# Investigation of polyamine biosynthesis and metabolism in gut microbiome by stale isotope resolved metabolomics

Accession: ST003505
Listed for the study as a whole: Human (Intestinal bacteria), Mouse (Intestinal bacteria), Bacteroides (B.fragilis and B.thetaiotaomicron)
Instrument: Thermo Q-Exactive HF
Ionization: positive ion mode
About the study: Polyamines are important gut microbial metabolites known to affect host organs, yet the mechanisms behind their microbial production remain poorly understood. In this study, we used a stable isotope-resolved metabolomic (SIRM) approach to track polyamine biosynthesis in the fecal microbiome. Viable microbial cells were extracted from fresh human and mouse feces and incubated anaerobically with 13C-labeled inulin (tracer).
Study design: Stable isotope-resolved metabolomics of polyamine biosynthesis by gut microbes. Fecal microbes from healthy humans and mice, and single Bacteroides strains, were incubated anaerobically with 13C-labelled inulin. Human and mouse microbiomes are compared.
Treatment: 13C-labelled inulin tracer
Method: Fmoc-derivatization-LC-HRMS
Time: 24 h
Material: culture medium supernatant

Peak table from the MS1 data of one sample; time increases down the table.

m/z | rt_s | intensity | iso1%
136.0214 | 500 | 1.7e6 | -
130.1542 | 500 | 1.6e6 | -
179.1063 | 500 | 5.7e5 | -
100.0760 | 500 | 5.3e5 | -
161.0959 | 501 | 5.8e5 | -
88.1125 | 502 | 1.4e6 | -
177.0544 | 502 | 1.6e6 | -
130.1989 | 502 | 5.5e5 | -
81.0704 | 502 | 2.1e6 | -
102.1280 | 502 | 1.7e6 | -
277.2158 | 502 | 7.3e5 | -
149.0447 | 502 | 5.9e5 | -
116.0528 | 503 | 1.9e6 | -
88.1125 | 503 | 1.4e6 | -
130.1654 | 504 | 1.1e6 | -
295.2263 | 504 | 5.7e5 | -
136.0214 | 504 | 1.8e6 | -
235.1176 | 504 | 9.4e5 | 9
217.1070 | 504 | 6.7e5 | -
116.0707 | 504 | 6.5e5 | -
351.1697 | 505 | 6.7e5 | 25
338.1380 | 505 | 5.4e5 | 29
89.0602 | 505 | 2.7e6 | -
104.0497 | 505 | 2.2e6 | -
80.0500 | 505 | 1.4e6 | -
130.1197 | 505 | 5.8e5 | 6
114.0915 | 506 | 2.9e6 | -
130.1995 | 506 | 5.9e5 | -
88.1125 | 506 | 1.5e6 | -
357.2782 | 506 | 5.0e5 | -
130.1542 | 506 | 1.7e6 | -
195.0802 | 507 | 8.4e5 | 17
130.1980 | 507 | 5.5e5 | -
98.5124 | 507 | 5.4e5 | -
81.0704 | 507 | 2.0e6 | -
187.1350 | 507 | 1.5e6 | 22
185.1283 | 507 | 8.6e5 | 22
104.0498 | 508 | 2.5e6 | 9
89.0602 | 509 | 2.8e6 | -
415.2106 | 509 | 8.1e5 | -
114.0915 | 509 | 2.9e6 | -
80.0500 | 509 | 1.5e6 | -
130.1191 | 509 | 6.3e5 | 7
210.0628 | 509 | 5.4e5 | -
241.0855 | 510 | 6.0e5 | 19
405.2052 | 510 | 7.1e5 | 35
130.1542 | 511 | 1.5e6 | -
149.0636 | 511 | 8.9e5 | -
149.0447 | 511 | 6.6e5 | -
130.1546 | 512 | 1.6e6 | -
130.1991 | 512 | 5.9e5 | -
327.0079 | 512 | 5.4e5 | -
187.1114 | 513 | 2.7e6 | 20
115.0341 | 513 | 2.1e6 | -
179.0765 | 513 | 2.1e6 | -
761.2303 | 513 | 1.4e6 | -
115.0329 | 513 | 1.0e6 | -
105.0337 | 513 | 1.2e6 | -
116.0527 | 514 | 1.8e6 | -
192.0407 | 514 | 9.1e5 | -
298.0817 | 514 | 5.5e5 | -
91.9874 | 515 | 1.2e6 | -
79.0548 | 515 | 1.7e6 | -
565.6732 | 515 | 5.6e5 | -
193.0468 | 515 | 5.4e5 | -
294.1121 | 515 | 2.4e6 | 26
194.0961 | 515 | 1.8e6 | -
573.6617 | 515 | 1.4e6 | 103
118.0863 | 515 | 8.7e5 | -
756.2747 | 515 | 6.9e5 | -
128.1434 | 515 | 6.3e5 | -
338.1020 | 515 | 5.2e5 | -
182.0680 | 516 | 5.5e5 | -
160.0238 | 516 | 2.3e6 | -
165.0697 | 516 | 1.3e6 | -
402.1734 | 516 | 7.7e5 | -
176.0616 | 516 | 5.3e5 | -
394.1161 | 517 | 2.0e6 | -
212.1065 | 517 | 1.5e6 | -
92.5310 | 517 | 1.2e6 | -
447.3464 | 517 | 7.8e5 | -
373.3027 | 517 | 5.9e5 | -
443.2169 | 517 | 5.0e5 | -
81.0704 | 518 | 2.2e6 | -
295.2871 | 518 | 8.7e5 | -
177.0697 | 518 | 8.8e5 | -
115.0460 | 518 | 8.5e5 | -
179.0991 | 518 | 7.0e5 | -
384.1076 | 518 | 5.2e5 | -
100.0397 | 518 | 4.9e5 | -
115.0447 | 518 | 9.6e5 | -
115.0728 | 519 | 9.5e5 | -
370.3228 | 519 | 9.3e5 | -
179.1507 | 519 | 8.1e5 | -
143.1429 | 519 | 8.8e5 | -
130.1542 | 520 | 1.4e6 | -
294.1483 | 520 | 6.4e5 | -
95.0859 | 520 | 7.5e5 | -
83.0860 | 520 | 6.2e5 | -
130.1989 | 520 | 6.1e5 | -
